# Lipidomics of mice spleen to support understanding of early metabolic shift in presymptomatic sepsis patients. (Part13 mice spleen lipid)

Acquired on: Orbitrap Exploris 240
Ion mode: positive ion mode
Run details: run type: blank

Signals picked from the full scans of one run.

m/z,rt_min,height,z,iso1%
780.574,13.29,4.4e5,-,-
826.856,13.29,4.3e5,-,-
739.551,13.29,4.2e5,-,-
761.681,13.29,4.2e5,-,-
771.123,13.29,4.2e5,-,-
787.204,13.29,4.1e5,-,-
758.224,13.29,4.1e5,-,-
808.374,13.29,4.1e5,-,-
762.896,13.29,4.0e5,-,-
894.659,13.29,4.0e5,-,-
727.540,13.29,3.9e5,-,-
750.219,13.29,3.8e5,3,178
840.618,13.29,3.7e5,-,-
965.711,13.29,3.6e5,-,-
841.494,13.29,3.4e5,-,-
772.069,13.29,3.3e5,-,-
835.990,13.29,3.2e5,2,112
1155.353,13.29,3.2e5,-,-
798.920,13.29,3.1e5,-,-
754.999,13.29,3.1e5,-,-
867.635,13.29,3.0e5,-,-
772.901,13.29,3.0e5,-,-
904.473,13.29,2.9e5,-,-
896.657,13.29,2.8e5,-,-
903.233,13.29,2.8e5,-,-
625.237,13.29,2.7e5,-,-
734.046,13.29,2.4e5,-,-
865.501,13.29,2.4e5,-,-
764.571,13.30,9.4e5,-,-
825.106,13.30,7.0e5,-,-
766.234,13.30,6.5e5,3,78
793.584,13.30,6.5e5,2,74
830.611,13.30,6.3e5,-,-
841.618,13.30,6.2e5,1,47
790.464,13.30,6.2e5,-,-
830.732,13.30,6.2e5,-,-
785.203,13.30,5.4e5,-,-
803.341,13.30,5.4e5,-,-
844.995,13.30,5.3e5,-,-
856.130,13.30,5.2e5,-,-
